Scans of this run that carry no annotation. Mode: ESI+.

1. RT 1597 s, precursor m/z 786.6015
ProductMz: 496.1726; 502.1761; 504.1638; 506.2812; 520.2280; 522.0417; 522.7242; 524.1002; 524.6287; 603.1210
intensity: 11; 58; 100; 44; 5; 48; 6; 39; 6; 21

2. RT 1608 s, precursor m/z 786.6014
ProductMz: 227.1385; 476.1189; 478.2455; 502.1660; 504.2112; 506.1940; 520.0018; 522.2029; 523.5759; 524.2330; 530.0489; 548.1971; 560.3916; 601.7765; 603.2573; 645.2119; 723.2501; 767.4843; 768.6364
intensity: 11; 8; 5; 98; 100; 45; 15; 73; 14; 66; 7; 13; 4; 4; 19; 6; 7; 10; 19

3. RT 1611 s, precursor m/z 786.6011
ProductMz: 343.1997; 467.4969; 474.1329; 478.2308; 496.3173; 502.2432; 504.2419; 506.1664; 517.9173; 520.2713; 521.6776; 522.2830; 524.1993; 530.3135; 532.2926; 548.1931; 603.3285; 645.2319; 698.9984
intensity: 4; 5; 4; 9; 9; 59; 80; 58; 5; 4; 4; 57; 100; 5; 10; 11; 29; 7; 12

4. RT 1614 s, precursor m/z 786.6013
ProductMz: 230.1448; 341.1809; 378.6771; 478.1636; 502.2848; 504.1691; 506.3436; 519.8492; 520.5982; 522.1856; 523.0546; 524.2230; 548.3375; 602.5322; 603.1325; 648.8229; 656.3140; 767.3568; 768.3224
intensity: 6; 5; 4; 20; 91; 92; 58; 13; 7; 100; 6; 60; 5; 7; 25; 5; 4; 6; 28

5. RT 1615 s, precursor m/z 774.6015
ProductMz: 390.2219; 446.4126; 478.1059; 492.1870; 504.2465; 510.1350; 518.2154; 522.2164; 536.1180; 550.1899; 591.3811; 630.5919; 631.5223; 632.3307; 633.3169; 731.1301; 731.7168; 756.3851
intensity: 6; 5; 23; 38; 61; 100; 5; 22; 27; 5; 24; 6; 21; 52; 31; 81; 8; 7

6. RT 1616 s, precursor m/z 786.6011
ProductMz: 392.3164; 478.3684; 502.1892; 504.2054; 506.2570; 520.1011; 522.1503; 522.6872; 524.1418; 530.1654; 548.3965; 603.1605; 613.3893; 625.1703; 644.4601; 645.4942; 699.1737
intensity: 5; 6; 62; 100; 28; 9; 46; 7; 44; 8; 6; 13; 4; 6; 16; 5; 13

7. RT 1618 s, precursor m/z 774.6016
ProductMz: 221.1543; 339.0818; 370.9160; 389.9555; 478.2542; 491.2533; 492.1890; 504.2409; 510.2410; 518.1802; 521.9522; 522.5975; 536.1425; 550.6365; 589.4517; 591.3917; 604.1478; 626.5203; 630.3553; 631.4886; 632.4056; 633.3331; 731.2900; 756.3482
intensity: 7; 15; 7; 5; 49; 11; 68; 87; 82; 47; 18; 12; 45; 5; 4; 34; 9; 9; 24; 30; 62; 27; 100; 5

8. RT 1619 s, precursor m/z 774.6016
ProductMz: 250.2034; 313.2250; 339.0353; 369.3226; 370.7329; 385.2637; 478.0144; 478.5566; 490.8376; 491.7625; 492.3569; 496.2626; 504.1368; 505.9505; 510.2359; 518.1765; 519.9749; 522.0806; 536.0319; 577.1707; 591.1211; 595.3074; 603.9856; 630.3602; 631.3842; 632.4308; 633.1957; 731.1981
intensity: 4; 4; 6; 5; 5; 6; 12; 5; 11; 27; 63; 15; 56; 4; 100; 31; 9; 26; 70; 10; 19; 11; 7; 10; 27; 96; 22; 70

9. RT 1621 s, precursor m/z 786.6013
ProductMz: 445.5205; 478.2319; 502.1380; 504.3289; 506.4368; 520.2441; 522.2512; 524.1080; 530.5507; 548.1081; 575.1736; 579.4506; 603.3774; 631.1674; 643.1765; 742.5983; 767.1962; 768.1884; 768.8533
intensity: 6; 16; 65; 100; 50; 11; 57; 92; 9; 7; 4; 8; 18; 4; 5; 6; 8; 5; 10

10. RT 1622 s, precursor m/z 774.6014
ProductMz: 324.3491; 338.7869; 370.8005; 477.5280; 478.1528; 492.1073; 495.9482; 504.1894; 504.6916; 506.1059; 509.2760; 510.2131; 518.1523; 522.0221; 536.1875; 550.2603; 589.3309; 591.4166; 595.2332; 630.3633; 632.3168; 633.2943; 657.1591; 731.1788; 731.6860; 755.3302
intensity: 7; 5; 11; 5; 52; 96; 19; 82; 7; 11; 14; 100; 36; 38; 59; 8; 7; 13; 8; 21; 72; 26; 5; 70; 10; 10

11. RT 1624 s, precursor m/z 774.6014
ProductMz: 280.9241; 305.1832; 313.0553; 464.1758; 465.9220; 478.2795; 491.1001; 492.0075; 492.5434; 496.1587; 504.2594; 510.2902; 518.0941; 518.6598; 522.1195; 536.0273; 536.5314; 564.3261; 587.2893; 589.4841; 591.2723; 595.5005; 600.4354; 604.6130; 606.4846; 630.2018; 632.2391; 633.2748; 728.9608; 730.4249; 731.3685; 755.3995
intensity: 9; 6; 6; 16; 5; 62; 8; 38; 31; 17; 76; 100; 48; 9; 7; 45; 5; 4; 6; 12; 21; 5; 9; 7; 5; 20; 54; 17; 9; 10; 51; 9

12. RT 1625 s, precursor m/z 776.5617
ProductMz: 294.1871; 385.1190; 392.1174; 758.2250
intensity: 15; 23; 100; 10

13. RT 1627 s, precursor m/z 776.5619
ProductMz: 294.1894; 385.1047; 392.1121; 758.2429
intensity: 15; 23; 100; 10

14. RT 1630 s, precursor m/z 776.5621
ProductMz: 294.1872; 385.1100; 392.1236; 758.2668
intensity: 16; 24; 100; 10

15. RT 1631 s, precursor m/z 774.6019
ProductMz: 385.1661; 435.9080; 478.1859; 492.0251; 496.1010; 504.1044; 504.7245; 506.2829; 507.2805; 510.1553; 518.1831; 522.1595; 524.2037; 536.2669; 577.3533; 591.2050; 604.3147; 629.0488; 630.3726; 630.9815; 631.5681; 632.3269; 632.9669; 633.4832; 645.0093; 731.3260
intensity: 5; 5; 82; 55; 8; 82; 19; 9; 13; 100; 42; 18; 7; 60; 9; 33; 12; 9; 16; 14; 20; 56; 6; 22; 8; 59

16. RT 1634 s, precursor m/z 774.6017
ProductMz: 313.1100; 339.1629; 340.8454; 436.0768; 478.2346; 492.3662; 496.1858; 504.1790; 510.1180; 518.2458; 521.9527; 522.4882; 524.0266; 536.3367; 550.5334; 568.1116; 589.3212; 591.3825; 630.4370; 631.3973; 632.2723; 731.4939
intensity: 8; 12; 5; 6; 26; 35; 13; 100; 57; 27; 8; 7; 10; 25; 5; 4; 5; 19; 13; 8; 36; 5

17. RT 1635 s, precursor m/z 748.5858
ProductMz: 432.8253; 459.6843; 463.2429; 464.1887; 478.2874; 479.1572; 492.2192; 506.3932; 509.7260; 510.3356; 524.2432; 565.3904; 604.3611; 605.2656; 606.2509; 607.1816; 730.2521
intensity: 5; 4; 15; 13; 60; 6; 28; 10; 12; 35; 16; 9; 18; 25; 100; 32; 17

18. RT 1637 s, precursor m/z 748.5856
ProductMz: 358.8726; 432.9092; 464.1979; 478.2426; 492.2414; 492.9569; 496.2397; 506.1845; 507.2585; 510.1234; 524.1280; 563.7365; 565.3290; 588.9942; 592.4066; 604.4000; 605.3967; 606.3519; 730.1727
intensity: 5; 6; 25; 60; 44; 5; 4; 12; 8; 50; 13; 5; 8; 8; 8; 19; 24; 100; 13

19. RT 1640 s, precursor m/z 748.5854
ProductMz: 364.0820; 458.4790; 464.1844; 465.1880; 478.1629; 490.3086; 492.2566; 496.1421; 506.5768; 507.1168; 509.3680; 510.1482; 524.2177; 565.4623; 604.0315; 605.0656; 605.8410; 606.5257; 607.3289; 612.8635; 615.5754; 730.3420
intensity: 21; 7; 25; 13; 72; 5; 31; 17; 29; 8; 17; 74; 13; 22; 4; 15; 34; 100; 27; 4; 5; 36

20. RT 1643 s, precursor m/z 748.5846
ProductMz: 343.2481; 385.1231; 390.3379; 391.1509; 431.0656; 431.8257; 463.2647; 464.1347; 465.9982; 478.1792; 479.2243; 481.0786; 490.7179; 491.4053; 492.1322; 496.3904; 505.3136; 506.3698; 507.3340; 508.4673; 509.3203; 510.1513; 524.0270; 563.8044; 565.4235; 591.2940; 604.4546; 605.1982; 605.7386; 606.2856; 607.1026; 639.6612; 697.6133; 714.9926; 729.2971; 730.0797
intensity: 6; 5; 5; 7; 6; 4; 12; 18; 5; 58; 6; 6; 5; 4; 54; 27; 6; 14; 6; 12; 29; 63; 18; 7; 9; 5; 8; 18; 10; 100; 36; 5; 5; 8; 5; 9

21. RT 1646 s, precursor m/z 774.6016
ProductMz: 313.3647; 339.1606; 385.2772; 444.9468; 478.2384; 490.1017; 492.1438; 504.1841; 506.3316; 510.1204; 518.1871; 522.2231; 524.1382; 532.3840; 536.1740; 591.4326; 631.3282; 632.4610; 731.2244
intensity: 6; 10; 4; 7; 10; 15; 40; 100; 8; 65; 16; 16; 19; 4; 16; 14; 8; 31; 11

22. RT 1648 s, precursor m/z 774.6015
ProductMz: 298.7562; 389.9717; 445.2173; 447.9124; 462.3048; 462.8841; 478.2648; 481.0497; 490.2905; 492.2815; 504.2672; 505.3545; 506.2811; 507.2026; 510.1122; 517.9641; 522.3616; 524.3239; 536.1061; 577.4612; 591.3465; 632.4365; 633.3907; 644.1608; 665.7670; 713.8433; 730.7485; 756.0594
intensity: 4; 7; 12; 4; 5; 9; 17; 5; 29; 49; 82; 8; 7; 7; 100; 6; 12; 16; 45; 14; 34; 24; 15; 7; 6; 11; 25; 4

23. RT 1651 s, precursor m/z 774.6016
ProductMz: 311.0706; 390.2359; 477.9668; 490.2091; 492.1319; 496.1225; 504.0356; 506.3636; 507.5379; 510.1597; 510.7005; 518.3212; 522.2289; 524.1071; 536.2401; 556.4329; 577.4164; 589.4778; 591.0786; 631.2976; 632.1673; 633.0135; 633.6866; 685.3347; 730.6642; 731.4064
intensity: 8; 4; 27; 9; 83; 11; 100; 13; 7; 89; 6; 13; 18; 29; 30; 4; 6; 7; 26; 6; 8; 10; 6; 5; 17; 35

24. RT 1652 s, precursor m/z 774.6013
ProductMz: 312.8459; 313.3816; 339.2134; 340.8145; 464.1558; 465.0763; 477.8131; 478.3578; 490.0539; 492.1683; 496.1546; 504.1444; 505.2974; 506.4048; 507.9230; 510.2320; 518.1215; 522.3063; 524.2993; 532.2807; 536.0643; 591.3016; 631.2540; 632.4567; 633.2397; 731.1254
intensity: 9; 10; 10; 7; 6; 8; 7; 30; 39; 54; 9; 91; 17; 21; 9; 100; 43; 35; 37; 5; 43; 29; 7; 24; 16; 43

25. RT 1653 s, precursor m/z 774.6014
ProductMz: 312.8799; 413.6651; 478.0264; 478.5490; 490.0246; 492.1813; 496.2167; 504.1860; 506.2951; 508.2950; 509.3045; 510.1883; 517.9772; 518.4893; 522.3544; 524.2797; 535.6409; 536.1932; 576.8839; 591.2699; 630.2301; 631.4940; 632.3079; 633.2476; 731.2286; 756.5977
intensity: 4; 5; 23; 8; 22; 56; 8; 100; 17; 16; 5; 70; 9; 12; 8; 38; 6; 24; 4; 12; 9; 6; 30; 5; 70; 9

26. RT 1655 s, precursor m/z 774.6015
ProductMz: 313.0081; 339.2911; 385.2586; 390.0632; 419.3646; 478.0634; 489.1969; 490.1353; 492.2333; 496.1483; 504.0841; 506.2442; 509.7606; 510.2782; 518.5784; 522.2712; 524.1368; 531.3286; 536.2265; 577.5218; 589.1559; 591.2974; 595.3474; 612.6033; 630.5931; 631.7213; 632.5149; 633.4384; 731.2849
intensity: 6; 9; 9; 5; 6; 23; 8; 24; 74; 11; 100; 4; 10; 75; 13; 9; 17; 4; 23; 5; 4; 28; 5; 6; 15; 10; 7; 23; 60

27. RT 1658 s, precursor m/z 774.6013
ProductMz: 227.0690; 339.3268; 390.2582; 414.1311; 478.2315; 490.0640; 492.1754; 504.1902; 506.1882; 509.4700; 510.1917; 518.3639; 522.0383; 524.4139; 535.8922; 536.4785; 577.3359; 591.1878; 591.7787; 595.1757; 629.5508; 630.3902; 632.3524; 633.2520; 731.2002; 741.0961
intensity: 10; 10; 4; 5; 6; 37; 26; 64; 11; 5; 76; 18; 15; 13; 15; 6; 12; 9; 5; 7; 5; 7; 20; 13; 100; 8

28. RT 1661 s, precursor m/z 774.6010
ProductMz: 390.2567; 462.9576; 478.2569; 480.9901; 490.4405; 492.2006; 496.0837; 504.1849; 506.1600; 508.3518; 510.2713; 518.2578; 521.5154; 522.0774; 524.1505; 536.3552; 590.9514; 591.4826; 630.1710; 632.2992; 633.2792; 633.8057; 730.3629; 731.2957; 756.0470
intensity: 11; 5; 11; 5; 21; 60; 5; 69; 17; 8; 43; 12; 5; 13; 20; 10; 6; 7; 6; 40; 19; 9; 5; 100; 10

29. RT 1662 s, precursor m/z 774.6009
ProductMz: 339.1100; 478.2669; 481.0735; 490.1541; 492.2422; 504.2078; 506.2598; 510.1772; 518.2661; 521.9581; 524.1102; 536.0941; 590.9885; 591.5186; 630.3326; 631.2393; 632.2689; 633.4073; 731.2631
intensity: 4; 7; 7; 30; 48; 58; 7; 47; 15; 15; 9; 13; 7; 11; 6; 4; 22; 9; 100

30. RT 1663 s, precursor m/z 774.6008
ProductMz: 339.0939; 414.1954; 490.2614; 492.1344; 496.1091; 504.1752; 506.1144; 510.2067; 518.4064; 522.2401; 524.2042; 535.7976; 591.4747; 631.5165; 632.3981; 633.5015; 731.2070
intensity: 5; 6; 11; 21; 6; 57; 10; 41; 10; 8; 14; 6; 10; 6; 25; 6; 100

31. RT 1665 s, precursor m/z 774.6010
ProductMz: 383.0688; 390.0255; 444.7286; 463.0752; 478.2127; 490.0523; 492.1254; 504.2338; 506.3511; 510.1511; 518.0694; 522.3246; 524.2421; 536.1810; 591.3453; 631.4381; 632.2845; 633.3404; 714.1628; 731.1785
intensity: 6; 5; 6; 13; 14; 9; 31; 57; 9; 47; 5; 9; 8; 13; 9; 13; 35; 24; 5; 100

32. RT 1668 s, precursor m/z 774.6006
ProductMz: 463.0204; 478.0579; 480.9869; 490.0529; 492.2829; 504.2084; 510.2185; 518.1642; 522.0757; 524.2009; 536.2655; 591.0988; 631.3891; 632.3399; 633.4263; 730.6187; 731.2291
intensity: 5; 4; 9; 6; 28; 52; 36; 8; 6; 10; 6; 7; 9; 30; 8; 14; 100

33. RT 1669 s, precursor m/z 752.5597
ProductMz: 294.2096; 361.1099; 392.1355; 734.2473
intensity: 11; 15; 100; 8

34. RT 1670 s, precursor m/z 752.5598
ProductMz: 294.1969; 361.1248; 392.1140; 734.2488
intensity: 12; 16; 100; 8

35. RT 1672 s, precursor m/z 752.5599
ProductMz: 294.2127; 361.1539; 392.1160; 734.2518
intensity: 11; 16; 100; 8

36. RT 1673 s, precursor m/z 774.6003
ProductMz: 490.3282; 492.2237; 504.2267; 506.3193; 510.1364; 524.1039; 591.4239; 631.3170; 632.2732; 633.3192; 731.2030
intensity: 7; 8; 33; 4; 29; 10; 7; 7; 51; 11; 100

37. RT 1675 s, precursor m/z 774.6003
ProductMz: 414.4612; 463.1921; 481.0692; 490.2267; 492.2751; 504.2366; 509.5288; 510.3835; 524.3518; 591.3532; 630.7480; 631.6868; 632.4053; 633.2930; 731.1454; 731.6938
intensity: 5; 6; 7; 7; 17; 26; 9; 21; 10; 9; 8; 11; 33; 9; 100; 5

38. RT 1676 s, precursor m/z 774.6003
ProductMz: 414.0791; 463.1781; 490.2139; 492.2006; 504.1307; 506.1166; 510.0978; 524.2607; 591.4960; 630.3610; 631.3911; 632.3745; 633.3481; 731.1702
intensity: 4; 8; 9; 13; 23; 5; 23; 7; 5; 8; 9; 36; 11; 100

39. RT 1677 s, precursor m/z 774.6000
ProductMz: 414.0958; 463.1010; 481.0482; 490.2915; 492.2710; 503.8023; 504.3611; 510.2026; 524.0169; 591.4249; 630.2953; 631.1864; 632.2523; 633.4476; 731.2001
intensity: 9; 6; 4; 9; 14; 8; 13; 26; 5; 7; 12; 9; 42; 17; 100

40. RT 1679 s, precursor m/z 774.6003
ProductMz: 414.1476; 490.2861; 492.2368; 504.2467; 506.1872; 509.5887; 510.1752; 523.9731; 590.9871; 631.3475; 632.3564; 633.2513; 731.1902
intensity: 5; 7; 13; 24; 6; 6; 19; 5; 5; 16; 42; 10; 100

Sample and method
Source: Homo sapiens
Preparation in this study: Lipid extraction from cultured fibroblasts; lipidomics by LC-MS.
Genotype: PEX11 knockdown
Material: fibroblast cells
Treatment: mock infection
Study: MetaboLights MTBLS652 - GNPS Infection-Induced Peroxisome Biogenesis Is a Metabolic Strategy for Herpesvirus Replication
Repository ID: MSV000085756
